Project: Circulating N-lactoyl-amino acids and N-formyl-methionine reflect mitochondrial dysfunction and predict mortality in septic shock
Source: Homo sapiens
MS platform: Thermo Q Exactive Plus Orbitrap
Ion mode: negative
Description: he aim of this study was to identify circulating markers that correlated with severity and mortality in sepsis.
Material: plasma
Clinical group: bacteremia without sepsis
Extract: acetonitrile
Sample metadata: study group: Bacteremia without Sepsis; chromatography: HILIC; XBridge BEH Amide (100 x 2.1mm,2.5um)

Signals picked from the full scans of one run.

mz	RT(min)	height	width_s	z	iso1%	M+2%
397.079	6.76	3.3e5	10	-	-	-
347.004	6.76	2.3e5	20	-	-	-
130.087	6.76	1.1e5	53	-	-	-
185.076	6.76	9.7e4	59	-	-	-
396.083	6.76	9.5e4	5	-	-	-
83.025	6.78	7.0e5	19	-	-	-
237.008	6.78	1.5e5	7	-	-	-
703.033	6.78	1.0e5	7	-	-	-
283.265	6.78	6.8e4	195	-	-	-
111.009	6.80	5.1e5	3	-	-	-
391.009	6.80	2.4e5	17	1	20	-
90.019	6.80	9.3e4	504	-	-	-
205.035	6.82	6.9e5	14	1	10	-
307.079	6.82	4.0e5	8	-	-	-
209.030	6.82	1.4e5	20	-	-	-
665.085	6.82	1.4e5	8	1	25	-
191.009	6.82	7.8e4	6	-	-	-
227.087	6.82	7.3e4	37	-	-	-
84.009	6.82	4.1e4	41	-	-	-
166.062	6.82	3.5e4	46	-	-	-
147.030	6.84	2.7e5	19	1	13	-
305.063	6.84	1.3e5	5	-	-	-
235.046	6.84	9.5e4	7	-	-	-
148.041	6.84	4.6e4	141	-	-	-
80.012	6.84	3.9e4	47	-	-	-
158.994	6.84	3.3e4	8	-	-	-
334.125	6.84	3.1e4	9	-	-	-
173.009	6.86	6.4e5	11	1	8	-
449.153	6.86	4.9e5	6	1	20	-
190.036	6.86	3.8e5	11	1	7	-
433.015	6.86	2.9e5	15	-	-	-
294.994	6.86	1.6e5	8	-	-	-
272.072	6.86	1.1e5	8	-	-	-
627.139	6.86	9.8e4	10	-	-	-
118.942	6.86	8.4e4	66	-	-	-
687.068	6.86	7.9e4	11	1	28	-
158.989	6.86	6.6e4	60	-	-	-
709.050	6.86	6.5e4	10	-	-	-
141.023	6.86	6.0e4	62	-	-	-
125.024	6.86	5.9e4	22	-	-	-
649.121	6.86	5.7e4	12	-	-	-
411.032	6.86	4.9e4	11	-	-	-
277.003	6.86	4.9e4	5	-	-	-
248.023	6.86	3.6e4	9	-	-	-
423.052	6.86	3.5e4	6	-	-	-
289.068	6.86	3.2e4	6	-	-	-
250.987	6.86	3.2e4	6	-	-	-
335.048	6.88	4.9e5	24	1	13	-
401.070	6.88	4.7e5	9	1	14	7
146.046	6.88	1.7e5	27	-	-	-
407.090	6.88	1.3e5	7	-	-	-
160.025	6.88	1.2e5	14	-	-	-
117.016	6.88	1.0e5	26	-	-	-
143.035	6.88	8.4e4	143	-	-	-
261.073	6.88	7.1e4	9	-	-	-
515.018	6.88	7.0e4	14	-	-	-
448.990	6.88	6.7e4	12	-	-	-
280.043	6.88	6.1e4	9	-	-	-
154.999	6.88	5.0e4	12	-	-	-
224.073	6.88	4.7e4	5	-	-	-
240.007	6.88	4.5e4	9	-	-	-
130.051	6.88	3.8e4	289	-	-	-
358.033	6.88	3.5e4	12	-	-	-
207.051	6.88	3.2e4	29	-	-	-
101.025	6.90	5.1e5	335	-	-	-
342.000	6.90	4.1e5	18	-	-	-
91.030	6.90	2.1e5	6	-	-	-
115.004	6.90	1.2e5	29	-	-	-
373.003	6.90	9.3e4	35	-	-	-
351.022	6.90	7.8e4	25	-	-	-
236.024	6.90	7.4e4	12	-	-	-
150.056	6.90	5.7e4	169	-	-	-
731.032	6.90	5.3e4	12	-	-	-
725.016	6.90	4.7e4	9	-	-	-
141.011	6.90	4.5e4	9	-	-	-
473.007	6.90	4.3e4	12	-	-	-
392.132	6.90	4.1e4	6	-	-	-
293.998	6.90	3.9e4	7	-	-	-
530.993	6.90	3.2e4	10	-	-	-
147.030	6.92	3.3e5	24	1	10	-
335.158	6.92	1.3e5	6	-	-	-
122.025	6.92	1.3e5	234	-	-	-
439.033	6.92	1.1e5	37	1	20	-
112.040	6.92	8.3e4	45	-	-	-
200.945	6.92	6.1e4	69	-	-	-
102.056	6.92	5.5e4	28	-	-	-
141.011	6.92	5.1e4	9	-	-	-
341.178	6.92	4.9e4	6	-	-	-
199.171	6.92	4.7e4	248	-	-	-
145.014	6.92	4.5e4	46	-	-	-
247.057	6.92	3.7e4	6	-	-	-
152.047	6.92	3.6e4	95	-	-	-
190.930	6.92	3.2e4	11	-	-	-
141.031	6.92	3.2e4	515	-	-	-
671.102	6.92	3.2e4	10	-	-	-
100.986	6.94	2.5e5	267	-	-	-
132.030	6.94	2.5e5	42	-	-	-
240.001	6.94	8.3e4	15	-	-	-
82.954	6.94	7.0e4	93	-	-	-
455.007	6.94	6.1e4	69	-	-	-
503.162	6.94	3.3e4	7	-	-	-
296.038	6.96	3.5e5	14	1	8	8
357.030	6.96	2.7e5	33	-	-	-
293.136	6.96	2.2e5	11	1	14	-
128.035	6.96	8.4e4	520	-	-	-
299.156	6.96	7.5e4	11	-	-	-
173.093	6.96	5.1e4	9	-	-	-
521.036	6.96	5.0e4	39	-	-	-
195.051	6.98	7.9e5	96	-	-	-
165.019	6.98	5.9e4	369	-	-	-
164.978	6.98	3.6e4	70	-	-	-
165.041	7.01	2.8e5	118	1	6	14
244.113	7.01	3.2e4	151	-	-	-
253.033	7.03	1.3e5	17	-	-	-
344.004	7.03	7.6e4	13	-	-	-
141.011	7.03	5.1e4	64	-	-	-
83.014	7.03	3.5e4	111	-	-	-
307.151	7.05	3.7e5	11	1	13	-
313.172	7.05	1.1e5	11	-	-	-
143.916	7.05	9.7e4	74	-	-	-
163.025	7.05	6.1e4	138	-	-	-
187.109	7.05	5.8e4	8	-	-	-
389.154	7.05	3.3e4	10	-	-	-
120.013	7.07	6.1e5	13	1	3	5
135.030	7.07	5.2e5	115	-	-	-
151.985	7.07	1.4e5	12	-	-	-
240.016	7.07	6.9e4	12	-	-	-
74.007	7.07	6.7e4	13	-	-	-
196.055	7.07	5.8e4	55	-	-	-
276.973	7.07	5.7e4	18	-	-	-
159.030	7.07	4.2e4	339	-	-	-
575.072	7.07	3.6e4	12	-	-	-
137.987	7.07	3.5e4	22	-	-	-
117.997	7.07	3.3e4	13	-	-	-
260.999	7.09	5.1e5	20	1	6	8
91.030	7.09	2.0e5	17	-	-	-
300.991	7.09	1.2e5	21	-	-	-
343.002	7.09	9.8e4	21	-	-	-
191.056	7.09	6.1e4	109	-	-	-
382.994	7.09	5.2e4	17	-	-	-
149.046	7.09	5.0e4	125	-	-	-
358.976	7.09	3.2e4	26	-	-	-
119.976	7.11	2.1e5	16	-	-	-
122.976	7.11	1.2e5	17	-	-	-
425.005	7.11	4.8e4	20	-	-	-
239.007	7.11	4.6e4	13	-	-	-
79.958	7.11	4.6e4	18	-	-	-
230.013	7.11	4.0e4	81	-	-	-
242.052	7.11	3.9e4	87	-	-	-
99.926	7.16	3.8e4	75	-	-	-
221.060	7.18	1.0e5	13	-	-	-
147.041	7.18	3.1e4	44	-	-	-
202.120	7.20	7.7e4	14	-	-	-
103.004	7.20	7.2e4	137	-	-	-
107.046	7.22	8.0e4	95	-	-	-
114.980	7.22	5.5e4	287	-	-	-
168.078	7.24	9.2e4	48	-	-	-
144.976	7.24	4.1e4	105	-	-	-
154.062	7.27	5.2e5	56	-	-	-
196.984	7.27	4.8e4	273	-	-	-
91.030	7.29	1.8e5	7	-	-	-
182.989	7.29	5.4e4	75	-	-	-
352.946	7.38	3.4e4	62	-	-	-
116.960	7.40	3.3e4	170	-	-	-
217.030	7.42	3.7e4	91	-	-	-
182.032	7.44	4.0e5	121	1	6	-
91.030	7.44	1.6e5	24	-	-	-
204.971	7.44	1.5e5	70	-	-	-
215.033	7.44	1.1e5	99	-	-	-
274.141	7.44	3.7e4	12	-	-	-
360.990	7.44	3.4e4	63	-	-	-
263.013	7.46	1.6e5	70	-	-	-
142.996	7.46	6.9e4	79	-	-	-
221.053	7.46	3.5e4	84	-	-	-
410.988	7.51	6.5e4	58	-	-	-
262.955	7.53	1.2e5	69	-	-	-
270.943	7.53	3.8e4	65	-	-	-
344.959	7.55	6.2e4	58	-	-	-
201.136	7.57	1.9e5	12	1	9	-
328.985	7.64	1.3e5	67	-	-	-
368.977	7.64	5.2e4	58	-	-	-
384.951	7.64	3.3e4	57	-	-	-
181.010	7.66	5.4e5	60	-	-	-
286.974	7.66	8.9e4	67	-	-	-
116.973	7.66	7.0e4	68	-	-	-
302.948	7.66	5.4e4	65	-	-	-
426.961	7.66	3.6e4	60	-	-	-
223.020	7.68	1.6e5	77	1	9	-
345.016	7.68	1.1e5	59	-	-	-
183.016	7.73	8.1e4	115	-	-	-
167.021	7.75	5.9e5	45	-	-	-
246.981	7.75	2.8e5	70	1	5	-
220.945	7.75	8.8e4	70	-	-	-
387.027	7.75	4.8e4	59	-	-	-
143.991	7.75	3.6e4	54	-	-	-
446.965	7.75	3.4e4	46	-	-	-
305.023	7.79	1.1e5	68	-	-	-
146.966	7.82	9.6e4	79	-	-	-
282.958	7.84	1.5e5	49	-	-	-
168.025	7.84	3.3e4	65	-	-	-
